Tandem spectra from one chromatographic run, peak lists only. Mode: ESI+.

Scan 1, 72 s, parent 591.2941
110.0707: 140; 129.1014: 68; 157.0971: 53; 178.1328: 100; 223.1558: 140; 235.0946: 51; 244.1269: 70; 251.1514: 106; 332.1471: 346; 333.1512: 55; 424.7201: 68; 474.2519: 72; 517.7668: 91; 591.2941: 1000

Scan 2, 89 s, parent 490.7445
84.0798: 36; 110.0698: 107; 116.0691: 143; 120.0800: 38; 129.1018: 101; 176.1192: 37; 217.1341: 49; 229.1539: 35; 244.1286: 68; 245.1296: 35; 341.1794: 58; 360.6868: 1000; 361.1882: 366; 361.6902: 83

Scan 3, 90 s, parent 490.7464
110.0707: 172; 116.0702: 158; 120.0817: 64; 129.1036: 139; 176.1179: 47; 217.1319: 54; 244.1303: 96; 245.1291: 57; 261.1205: 52; 341.1851: 60; 360.6880: 1000; 361.1906: 437; 361.6907: 90; 488.2493: 70

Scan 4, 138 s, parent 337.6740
84.0427: 83; 115.0832: 31; 130.0472: 186; 136.0732: 145; 143.1154: 738; 144.1185: 59; 147.0739: 249; 171.1104: 171; 227.0990: 119; 233.1242: 188; 244.1252: 1000; 245.1282: 89; 261.1198: 135; 268.1605: 46

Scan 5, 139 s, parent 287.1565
112.0849: 193; 113.0691: 60; 116.0684: 1000; 117.0706: 76; 120.0786: 158; 127.0846: 173; 142.0952: 316; 155.0790: 99; 157.1053: 46; 169.1057: 176; 186.1322: 251; 197.1003: 78; 214.1262: 682; 215.1288: 57

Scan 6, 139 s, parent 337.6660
84.0406: 98; 120.0754: 48; 130.0443: 180; 136.0703: 146; 143.1121: 769; 144.1145: 47; 147.0709: 211; 171.1059: 168; 227.0940: 111; 233.1193: 196; 244.1198: 1000; 245.1229: 93; 261.1127: 145; 268.1546: 38

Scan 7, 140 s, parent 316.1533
84.0412: 384; 84.0764: 262; 86.0927: 211; 104.0489: 157; 120.0755: 288; 129.0974: 549; 130.0441: 327; 183.1178: 190; 188.0865: 189; 200.1417: 201; 227.0984: 153; 229.1464: 287; 240.1236: 157; 272.1245: 1000

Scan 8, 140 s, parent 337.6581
84.0390: 83; 120.0730: 60; 130.0411: 151; 136.0668: 120; 143.1090: 762; 144.1107: 56; 147.0671: 171; 171.1023: 167; 227.0879: 123; 233.1143: 193; 244.1138: 1000; 245.1159: 85; 261.1070: 133; 268.1494: 39

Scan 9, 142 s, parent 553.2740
86.0867: 38; 120.0677: 73; 130.0354: 69; 136.0607: 79; 147.0602: 169; 169.1154: 41; 183.1294: 110; 211.1217: 138; 244.1026: 1000; 245.0876: 396; 246.0897: 39; 310.1791: 67; 343.1605: 61; 553.2745: 727

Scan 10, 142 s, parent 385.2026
86.0868: 184; 110.0579: 51; 127.0725: 166; 128.0920: 69; 129.0876: 49; 136.0597: 47; 155.0644: 193; 215.1153: 1000; 216.1176: 76; 229.1266: 49; 254.1219: 54; 268.1373: 50; 272.1311: 333; 385.2013: 116

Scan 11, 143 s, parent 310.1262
84.0693: 135; 104.0385: 877; 106.0331: 54; 116.0559: 71; 120.0645: 170; 129.0849: 105; 130.0678: 110; 147.0929: 161; 217.1049: 171; 226.1247: 100; 244.1333: 1000; 245.1005: 117; 245.1310: 110; 286.1255: 77

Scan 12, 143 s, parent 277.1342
84.0342: 660; 86.0852: 1000; 110.0552: 139; 120.0631: 135; 130.0332: 574; 147.0612: 157; 169.1120: 235; 183.1228: 350; 197.1046: 208; 211.1160: 588; 212.1191: 102; 227.0707: 276; 244.0957: 359; 251.1176: 112

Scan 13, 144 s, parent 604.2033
116.0520: 105; 136.0539: 354; 169.1070: 318; 197.0974: 157; 227.0676: 197; 229.0823: 61; 233.0930: 155; 261.0824: 186; 326.1192: 103; 360.1357: 108; 441.1649: 79; 489.1574: 405; 490.1616: 106; 604.2028: 1000

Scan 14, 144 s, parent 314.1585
86.0827: 198; 98.0811: 94; 112.0938: 255; 118.0673: 25; 141.1158: 51; 155.0935: 293; 157.1086: 107; 169.1069: 194; 186.0925: 30; 197.0972: 373; 198.0999: 39; 201.0921: 1000; 202.0941: 97; 314.1589: 190

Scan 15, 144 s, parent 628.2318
127.0664: 79; 141.0798: 40; 155.0573: 145; 159.0519: 27; 169.0695: 31; 186.0945: 99; 187.0421: 35; 197.0981: 29; 214.0861: 34; 243.0960: 52; 284.0797: 144; 415.1537: 1000; 416.1562: 209; 628.2311: 88

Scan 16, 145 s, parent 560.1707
120.0589: 161; 141.0762: 236; 169.0669: 234; 217.0943: 65; 245.0695: 1000; 246.0716: 110; 298.1005: 24; 316.1088: 198; 317.1120: 43; 392.1110: 237; 393.1148: 44; 413.1440: 31; 489.1456: 72; 560.1707: 812

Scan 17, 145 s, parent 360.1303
86.0803: 148; 104.0341: 203; 116.0484: 32; 120.0579: 45; 181.0652: 35; 200.1038: 125; 201.0690: 126; 217.0964: 83; 228.0921: 35; 229.0586: 118; 229.1134: 1000; 230.1167: 93; 245.0857: 43; 360.1308: 369

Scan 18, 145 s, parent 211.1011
86.0783: 169; 87.0819: 9; 98.0395: 70; 114.0683: 35; 127.0591: 15; 138.1003: 103; 153.0350: 14; 154.0424: 139; 155.0465: 18; 155.1230: 36; 183.1123: 99; 184.1150: 8; 195.0514: 15; 211.1011: 1000

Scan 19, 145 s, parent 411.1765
98.0760: 67; 112.0885: 85; 141.1091: 65; 153.0708: 339; 169.0992: 211; 181.0593: 76; 195.0726: 75; 197.0882: 338; 215.0952: 1000; 216.0981: 97; 294.1205: 65; 298.1157: 534; 299.1171: 64; 411.1767: 283

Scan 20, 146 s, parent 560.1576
86.0789: 67; 120.0560: 209; 141.0734: 200; 169.0623: 276; 217.0886: 56; 244.0799: 164; 245.0635: 1000; 246.0682: 107; 316.1018: 185; 392.1013: 209; 393.1049: 45; 413.1341: 34; 489.1357: 64; 560.1574: 767

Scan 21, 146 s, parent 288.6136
83.0410: 34; 86.0765: 247; 110.0458: 1000; 111.0479: 55; 116.0438: 720; 117.0463: 37; 138.0354: 38; 161.0715: 33; 178.0933: 250; 206.0809: 29; 223.1044: 397; 224.1075: 42; 251.0929: 448; 252.0960: 51

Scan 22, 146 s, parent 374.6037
84.0252: 162; 84.0606: 174; 86.0767: 244; 104.0293: 127; 116.0432: 237; 120.0544: 193; 129.0734: 148; 130.0565: 123; 147.0794: 179; 167.0442: 600; 185.0501: 349; 217.0834: 237; 233.0419: 481; 244.1093: 1000

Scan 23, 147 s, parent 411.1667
86.0782: 72; 112.0862: 67; 116.0443: 134; 139.0917: 312; 153.0672: 292; 167.0804: 181; 169.0936: 244; 181.0541: 78; 195.0688: 385; 197.0833: 315; 215.0904: 1000; 216.0925: 121; 298.1084: 552; 411.1671: 284

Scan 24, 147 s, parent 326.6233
84.0229: 76; 86.0744: 375; 130.0169: 150; 147.0394: 271; 169.0912: 239; 185.1183: 450; 186.1215: 42; 191.0979: 51; 197.0790: 142; 213.1066: 190; 227.0458: 165; 244.0679: 1000; 245.0703: 103; 310.1353: 144

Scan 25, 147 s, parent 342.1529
86.0742: 162; 132.0680: 23; 183.1023: 113; 185.1191: 30; 211.0911: 116; 229.0977: 1000; 230.0986: 105; 342.1526: 179

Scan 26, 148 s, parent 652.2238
130.0135: 55; 147.0356: 157; 169.0869: 148; 185.1144: 101; 197.0746: 94; 213.1013: 105; 244.0622: 1000; 245.0650: 125; 310.1274: 99; 381.1811: 46; 409.1684: 158; 440.1297: 394; 441.1327: 85; 652.2231: 179

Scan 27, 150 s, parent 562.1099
104.0191: 120; 130.0442: 82; 141.0206: 28; 157.0473: 25; 175.0517: 64; 185.0329: 107; 203.0372: 81; 229.0812: 1000; 230.0837: 116; 316.0314: 96; 334.0355: 22; 360.0796: 151; 361.0821: 23; 562.1092: 39

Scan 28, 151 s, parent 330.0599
84.0147: 125; 86.0654: 112; 102.0191: 184; 120.0389: 308; 143.0681: 325; 148.0084: 227; 169.0396: 138; 171.0537: 304; 194.0557: 133; 217.0578: 482; 227.0257: 134; 245.0300: 1000; 246.0368: 114; 268.0735: 395

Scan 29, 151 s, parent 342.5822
86.0662: 293; 112.0488: 216; 120.0388: 138; 127.0414: 144; 142.0486: 272; 155.0272: 131; 156.0401: 136; 169.0497: 293; 186.0713: 201; 213.0143: 139; 214.0569: 368; 215.0645: 169; 229.0756: 1000; 243.0508: 271

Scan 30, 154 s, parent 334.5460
86.0601: 358; 110.0257: 98; 116.0215: 148; 143.0594: 129; 156.0371: 123; 167.0130: 192; 184.0311: 129; 194.9942: 127; 201.0395: 1000; 202.0425: 91; 212.0149: 501; 229.0232: 109; 229.0592: 518; 309.0182: 112

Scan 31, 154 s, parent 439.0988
86.0584: 450; 98.0165: 74; 116.0193: 257; 125.9999: 50; 183.0690: 642; 184.0716: 80; 211.0517: 1000; 212.0541: 105; 229.0543: 344; 324.0867: 603; 325.0891: 91; 326.0650: 358; 327.0683: 56; 439.0995: 771

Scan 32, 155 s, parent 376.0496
86.0564: 45; 120.0248: 371; 121.0269: 32; 183.0644: 28; 217.0323: 199; 218.0360: 24; 229.0491: 1000; 230.0511: 94; 245.0148: 159; 246.0186: 23; 263.0197: 29; 376.0490: 292

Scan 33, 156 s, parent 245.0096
98.0121: 54; 120.0220: 360; 121.0249: 20; 130.9860: 13; 152.9918: 22; 153.9989: 198; 155.0006: 14; 172.0280: 30; 189.0489: 8; 217.0287: 74; 218.0290: 8; 245.0098: 1000

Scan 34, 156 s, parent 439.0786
86.0541: 469; 98.0132: 57; 116.0137: 253; 183.0602: 578; 184.0627: 67; 211.0417: 1000; 212.0455: 90; 213.0542: 57; 229.0433: 333; 324.0708: 580; 325.0746: 95; 326.0493: 450; 327.0515: 79; 439.0785: 820

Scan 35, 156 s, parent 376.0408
86.0539: 60; 120.0225: 343; 121.0249: 33; 183.0598: 26; 185.0738: 55; 213.0569: 28; 217.0282: 196; 218.0310: 30; 229.0434: 1000; 230.0462: 121; 245.0106: 186; 246.0107: 32; 263.0124: 38; 376.0401: 339

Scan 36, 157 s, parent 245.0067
91.0071: 21; 98.0113: 73; 120.0205: 583; 121.0221: 35; 125.0085: 15; 126.0175: 17; 137.0015: 14; 152.9918: 37; 153.9980: 305; 154.9976: 34; 172.0280: 18; 197.0358: 24; 217.0260: 100; 245.0080: 1000

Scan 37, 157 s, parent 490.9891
104.0008: 494; 116.0127: 374; 120.0211: 1000; 136.0092: 127; 201.0067: 237; 217.0262: 324; 228.9885: 323; 229.0403: 309; 245.0076: 308; 263.0092: 544; 360.0140: 361; 375.9834: 899; 376.9845: 175; 490.9898: 944

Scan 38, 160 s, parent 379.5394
84.0072: 385; 86.0580: 220; 102.0094: 517; 118.0331: 1000; 120.0270: 488; 143.0535: 701; 171.0366: 660; 199.0209: 332; 217.0374: 972; 227.0025: 816; 229.0175: 422; 245.0202: 641; 268.0469: 534; 344.0298: 667

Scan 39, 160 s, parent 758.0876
199.0225: 304; 217.0415: 294; 227.0064: 346; 229.0208: 217; 229.0576: 206; 245.0245: 205; 344.0361: 1000; 345.0387: 179; 415.0565: 135; 530.0739: 107; 588.0544: 1000; 589.0562: 318; 756.0861: 137; 758.0884: 941

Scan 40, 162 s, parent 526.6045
86.0614: 84; 120.0320: 47; 127.0344: 170; 155.0192: 203; 169.0649: 33; 183.0760: 30; 229.0624: 1000; 230.0650: 77; 274.0457: 26; 302.0273: 91; 376.0690: 77; 425.0393: 69; 442.0857: 79; 526.6006: 37

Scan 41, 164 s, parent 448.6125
84.0150: 275; 86.0670: 216; 101.0361: 147; 116.0307: 1000; 120.0394: 444; 126.0112: 118; 171.0910: 573; 195.0464: 101; 199.0752: 242; 217.0601: 198; 227.0251: 234; 245.0450: 142; 342.0645: 267; 427.1263: 100

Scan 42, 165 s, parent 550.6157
86.0684: 261; 116.0331: 244; 120.0416: 187; 136.0316: 303; 155.0318: 320; 183.0896: 250; 217.0645: 234; 229.0813: 695; 230.0403: 1000; 231.0242: 375; 235.0671: 203; 245.0352: 399; 326.1022: 191; 365.1010: 243

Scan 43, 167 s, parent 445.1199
120.0469: 101; 127.0515: 117; 136.0370: 1000; 155.0383: 169; 217.0732: 248; 229.0905: 609; 235.0780: 574; 236.0808: 78; 245.0590: 235; 263.0645: 140; 286.0961: 154; 383.1217: 598; 384.1249: 138; 399.0907: 303

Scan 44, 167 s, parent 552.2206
86.0722: 152; 126.0191: 41; 183.0979: 315; 211.0851: 351; 212.0871: 40; 215.0784: 40; 229.0905: 1000; 230.0491: 35; 230.0938: 126; 324.1371: 316; 325.1405: 52; 342.1427: 112; 439.1673: 103; 552.2216: 921

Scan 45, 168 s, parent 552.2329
86.0734: 145; 183.1012: 266; 200.0867: 47; 211.0895: 337; 215.0830: 75; 229.0955: 1000; 230.0538: 85; 230.0985: 125; 324.1441: 279; 325.1479: 69; 326.1204: 64; 342.1498: 122; 439.1782: 73; 552.2317: 793

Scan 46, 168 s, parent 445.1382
86.0747: 107; 120.0519: 121; 127.0559: 142; 136.0429: 1000; 155.0452: 166; 217.0813: 238; 229.0999: 583; 235.0885: 578; 245.0691: 249; 263.0768: 164; 286.1081: 132; 383.1369: 623; 384.1400: 109; 399.1074: 336

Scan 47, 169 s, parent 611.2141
86.0772: 130; 101.0480: 71; 120.0540: 110; 169.0966: 295; 195.0699: 75; 197.0852: 282; 217.0864: 100; 245.0603: 1000; 246.0632: 95; 296.1323: 185; 342.1067: 112; 395.1778: 87; 455.1655: 70; 583.1954: 116

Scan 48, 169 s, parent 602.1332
116.0445: 600; 120.0551: 324; 167.0446: 308; 217.0862: 1000; 218.0880: 168; 229.1051: 127; 245.0747: 649; 340.0583: 839; 341.0603: 162; 360.1131: 1000; 361.1163: 178; 459.1060: 468; 460.1100: 138; 487.0946: 307

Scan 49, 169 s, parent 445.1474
86.0782: 202; 116.0456: 190; 120.0533: 253; 127.0572: 194; 136.0461: 987; 155.0460: 247; 217.0842: 352; 229.1059: 1000; 235.0937: 500; 236.0918: 133; 245.0723: 249; 263.0827: 146; 383.1443: 675; 399.1134: 282

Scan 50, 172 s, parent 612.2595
120.0622: 207; 171.1224: 452; 174.0387: 509; 199.0784: 201; 199.1131: 909; 217.0998: 177; 227.0675: 337; 245.0766: 532; 259.1152: 185; 287.1050: 658; 298.1650: 281; 342.1278: 215; 344.1279: 1000; 583.2326: 474

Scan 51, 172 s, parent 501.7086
86.0826: 537; 120.0602: 220; 136.0542: 577; 155.0571: 229; 185.1364: 481; 186.1383: 120; 213.1264: 448; 217.0988: 348; 229.1182: 1000; 245.0906: 226; 286.1306: 176; 383.1698: 520; 384.1741: 123; 399.1413: 230

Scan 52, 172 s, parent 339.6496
86.0821: 235; 116.0523: 655; 156.0562: 54; 168.0533: 88; 183.0638: 84; 185.0784: 241; 186.0796: 50; 194.0875: 45; 195.0604: 135; 212.0850: 1000; 213.0867: 142; 223.0526: 47; 325.1523: 226; 326.1487: 47

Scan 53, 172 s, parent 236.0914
106.0118: 36; 107.0324: 39; 119.0685: 38; 120.0606: 1000; 121.0649: 70; 131.0321: 114; 133.0182: 45; 137.0497: 38; 166.0617: 538; 169.0354: 45; 175.0948: 66; 190.0921: 52; 191.1010: 66; 194.0946: 45

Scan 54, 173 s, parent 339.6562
86.0842: 286; 116.0538: 981; 183.0679: 83; 185.0814: 286; 186.0852: 83; 195.0631: 206; 196.0728: 60; 212.0894: 1000; 213.0932: 177; 223.0567: 63; 240.0800: 66; 280.1419: 67; 325.1578: 265; 326.1579: 62

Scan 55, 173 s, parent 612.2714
86.0843: 439; 116.0547: 327; 120.0639: 525; 171.1248: 304; 174.0428: 708; 199.1167: 773; 217.1029: 446; 229.1247: 661; 230.0808: 572; 245.0800: 490; 259.1196: 368; 287.1117: 682; 344.1368: 1000; 583.2408: 489

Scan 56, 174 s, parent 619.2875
86.0858: 282; 120.0661: 322; 212.0789: 232; 213.1345: 263; 227.0763: 202; 229.1281: 1000; 245.0961: 300; 281.1157: 182; 294.1099: 233; 326.1700: 550; 342.1441: 185; 344.1403: 305; 357.0681: 205; 583.2575: 328

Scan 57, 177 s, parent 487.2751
116.0678: 129; 120.0758: 83; 132.0754: 357; 188.1365: 446; 215.1317: 1000; 216.1384: 106; 229.1312: 151; 245.1561: 224; 272.1554: 74; 273.1511: 505; 274.1544: 95; 374.1963: 448; 375.1953: 121; 487.2766: 516

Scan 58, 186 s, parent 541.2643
116.0694: 238; 152.0691: 200; 154.1170: 109; 180.1016: 541; 182.1179: 119; 195.1497: 188; 215.1375: 177; 223.1441: 699; 229.1528: 192; 251.1371: 1000; 252.1445: 119; 279.1329: 562; 280.1356: 138; 376.1891: 141

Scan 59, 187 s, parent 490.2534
86.0966: 46; 102.0552: 26; 107.0487: 36; 120.0804: 59; 154.1204: 34; 223.1414: 39; 229.1540: 1000; 230.1579: 105; 234.1030: 42; 244.1262: 28; 279.1401: 48; 359.1590: 115; 488.1951: 34; 488.2579: 34

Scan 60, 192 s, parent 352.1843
86.0958: 125; 123.0563: 143; 124.0739: 133; 137.1064: 129; 179.1176: 405; 194.1162: 584; 235.1044: 1000; 236.1071: 196; 251.2112: 125; 279.2028: 153; 280.2124: 119; 307.1992: 343; 350.2048: 127; 352.1845: 419

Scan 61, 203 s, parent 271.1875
106.0828: 242; 126.0914: 242; 137.1003: 250; 145.0656: 234; 167.1400: 203; 171.0529: 219; 191.1406: 258; 195.1357: 1000; 211.1494: 258; 230.1189: 258; 247.1817: 250; 255.1581: 852; 260.1208: 266; 271.1901: 945

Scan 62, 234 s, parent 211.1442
86.0945: 146; 87.0989: 24; 96.0885: 25; 98.0597: 140; 109.0742: 23; 114.0896: 42; 138.1256: 54; 140.1326: 26; 153.0654: 58; 154.0744: 60; 158.0095: 27; 183.1478: 65; 193.0646: 24; 211.1454: 1000

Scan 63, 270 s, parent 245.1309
98.0579: 271; 111.1166: 142; 119.9924: 84; 120.0798: 609; 140.9819: 89; 154.0700: 160; 170.0711: 142; 179.0739: 107; 194.1334: 147; 203.9970: 93; 209.9880: 151; 228.1269: 120; 233.1227: 129; 245.1298: 1000

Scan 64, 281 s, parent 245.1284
84.9607: 85; 98.0567: 93; 120.0811: 71; 150.0185: 117; 150.0546: 78; 154.0717: 157; 166.0561: 139; 186.0626: 93; 217.1357: 100; 222.1437: 93; 226.1255: 132; 226.2195: 93; 234.1246: 139; 245.1303: 1000

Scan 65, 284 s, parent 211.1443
74.9237: 31; 84.9586: 28; 86.0976: 179; 96.0429: 29; 98.0588: 124; 114.0903: 82; 127.1050: 38; 153.0654: 45; 165.0415: 35; 183.1499: 65; 184.1564: 26; 189.9863: 28; 190.0546: 39; 211.1471: 1000

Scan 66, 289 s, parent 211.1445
86.0957: 134; 97.0686: 23; 98.0585: 15; 114.0896: 17; 124.9742: 17; 125.0751: 16; 125.9868: 22; 151.0799: 16; 166.9367: 17; 181.0251: 15; 183.1556: 44; 199.9776: 16; 207.0581: 16; 211.1456: 1000

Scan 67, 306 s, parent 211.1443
86.0942: 171; 97.0278: 29; 98.0568: 62; 114.0925: 112; 127.0868: 33; 138.1363: 56; 154.0777: 46; 167.1555: 70; 169.0937: 30; 183.1526: 111; 184.1315: 38; 185.1681: 38; 202.9172: 30; 211.1456: 1000

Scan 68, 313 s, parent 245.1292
120.0802: 154; 124.0870: 99; 154.0801: 90; 154.1049: 99; 178.0789: 106; 184.8854: 70; 189.1126: 112; 203.1410: 87; 212.1466: 109; 217.1353: 163; 220.9551: 119; 226.1784: 138; 232.1730: 74; 245.1308: 1000

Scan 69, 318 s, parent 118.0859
118.0859: 1000; 118.1469: 117

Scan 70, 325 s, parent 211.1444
85.0824: 35; 86.0973: 158; 98.0582: 68; 99.0988: 36; 114.0866: 41; 115.9550: 32; 131.9284: 28; 138.1335: 30; 143.9881: 32; 154.0750: 65; 180.0663: 32; 183.1525: 124; 184.1490: 52; 211.1455: 1000

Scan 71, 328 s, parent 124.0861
123.1169: 107; 124.0377: 46; 124.0873: 1000

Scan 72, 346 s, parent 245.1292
84.9475: 158; 98.0596: 173; 120.0793: 257; 121.0842: 193; 124.0967: 139; 128.1055: 124; 132.1016: 109; 148.8993: 124; 181.0975: 153; 187.0258: 153; 198.1329: 144; 217.1551: 109; 236.0018: 153; 245.1311: 1000

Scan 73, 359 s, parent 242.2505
86.0975: 84; 98.0586: 63; 120.0789: 61; 154.0784: 89; 154.1189: 58; 156.8901: 53; 160.9463: 51; 169.0865: 63; 191.0586: 78; 194.1925: 73; 201.9798: 48; 238.8868: 51; 240.1271: 51; 242.2507: 1000

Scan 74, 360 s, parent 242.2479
83.0848: 730; 96.0893: 486; 120.0797: 703; 163.0297: 568; 175.0463: 676; 178.9625: 703; 191.0686: 784; 193.1949: 622; 199.1169: 1000; 208.8793: 351; 229.9563: 838

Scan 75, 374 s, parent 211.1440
86.0939: 52; 98.0581: 23; 99.0670: 64; 132.0828: 58; 138.1266: 155; 151.0893: 23; 155.1608: 66; 165.1478: 48; 183.1543: 35; 211.1460: 1000

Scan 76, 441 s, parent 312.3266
84.0746: 48; 88.0759: 37; 181.0795: 65; 184.0708: 79; 210.0380: 52; 237.1131: 57; 241.1733: 61; 252.0966: 76; 252.9949: 39; 253.1334: 35; 269.2765: 44; 274.8761: 72; 310.3037: 116; 312.3285: 1000

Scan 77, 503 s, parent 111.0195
78.9991: 399; 83.9992: 43; 84.0444: 57; 88.0029: 1000; 88.0903: 38; 89.0014: 221; 91.9886: 57; 93.0378: 40; 97.0101: 555; 98.0034: 134; 99.9504: 43; 100.0079: 55; 102.9557: 40; 106.0131: 107

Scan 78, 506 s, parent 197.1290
93.0699: 30; 96.0435: 44; 98.0585: 108; 109.1224: 70; 113.0697: 52; 120.0817: 56; 121.0904: 30; 123.0795: 33; 124.1094: 96; 129.0505: 37; 154.9342: 45; 169.1139: 80; 197.1298: 1000

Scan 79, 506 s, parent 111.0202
78.9995: 189; 79.9975: 94; 83.9968: 98; 88.0039: 1000; 89.0024: 203; 91.9844: 87; 92.0492: 52; 97.0101: 650; 98.0000: 115

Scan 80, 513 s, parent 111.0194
78.9987: 100; 79.9948: 35; 83.9955: 141; 88.0035: 1000; 89.0028: 85; 91.0084: 52; 93.9976: 46; 97.0098: 382; 98.0006: 118; 100.0100: 20; 101.0087: 41; 106.0127: 82; 109.0259: 64; 111.0173: 31

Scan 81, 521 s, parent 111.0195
78.9956: 157; 83.9947: 260; 88.0042: 1000; 97.0084: 708; 97.9980: 265; 106.0168: 297; 111.0174: 411

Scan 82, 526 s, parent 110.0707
83.0622: 94; 83.9959: 132; 84.9966: 98; 88.0020: 634; 93.0311: 128; 97.0061: 328; 97.9985: 215; 100.0078: 98; 106.0108: 60; 110.0695: 1000

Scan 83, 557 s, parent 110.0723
78.9984: 98; 79.9973: 87; 97.0112: 323; 110.0726: 1000

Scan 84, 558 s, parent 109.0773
79.0012: 335; 97.0114: 104; 109.0789: 1000

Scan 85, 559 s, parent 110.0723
78.0000: 52; 79.0014: 87; 79.9972: 76; 88.0062: 380; 88.0436: 44; 97.0108: 46; 98.0151: 93; 106.0068: 79; 110.0722: 1000

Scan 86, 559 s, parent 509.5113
226.2200: 264; 243.2475: 157; 253.2686: 295; 254.2513: 867; 255.2576: 320; 271.2789: 639; 272.2845: 167; 281.2935: 178; 282.2848: 1000; 283.2889: 283; 299.3105: 302; 300.3159: 212; 310.3128: 163; 509.5114: 708

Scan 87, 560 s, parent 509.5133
226.2201: 223; 243.2490: 101; 253.2682: 256; 254.2507: 1000; 271.2755: 293; 281.3015: 194; 282.2834: 561; 283.2891: 212; 299.3112: 286; 301.3195: 84; 309.3379: 80; 310.3135: 194; 327.3404: 103; 509.5129: 590

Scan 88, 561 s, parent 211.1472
95.0876: 27; 98.0641: 52; 114.0912: 69; 115.1153: 43; 116.0531: 26; 138.1305: 30; 142.0739: 31; 153.0690: 31; 153.1677: 34; 167.1646: 52; 168.0828: 33; 183.1479: 105; 194.1421: 36; 211.1478: 1000

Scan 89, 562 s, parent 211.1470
80.0509: 56; 86.0981: 370; 89.0666: 108; 97.0627: 61; 98.0608: 56; 112.0771: 42; 138.1315: 96; 150.0978: 70; 153.0685: 44; 154.0761: 59; 168.1582: 89; 170.1947: 54; 183.1533: 80; 211.1476: 1000

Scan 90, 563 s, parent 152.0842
109.0798: 141; 110.0725: 221; 111.0669: 121; 123.0929: 111; 124.0892: 181; 125.0801: 111; 127.1034: 60; 133.9344: 141; 134.0679: 141; 135.0328: 106; 135.0655: 106; 152.0817: 1000

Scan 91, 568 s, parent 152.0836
84.0416: 74; 94.0672: 66; 96.0557: 81; 109.0618: 99; 111.0680: 62; 112.0047: 44; 118.9636: 62; 124.0911: 136; 132.9473: 77; 133.9322: 74; 135.0720: 74; 136.0943: 96; 152.0845: 1000

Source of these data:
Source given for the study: Homo sapiens
Acquired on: maXis
This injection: strain: Bifidobacterium longum subsp. longum 1-6B; extract: SPE, 100% methanol elution; method: C18 reverse phase, positive ESI, maXis Impact HD; setting: anaerobic; material: culture supernatant; medium: tryptic soy broth
Title: HMP cultures full set
Keywords: bacteria, cultures, gut
Accession: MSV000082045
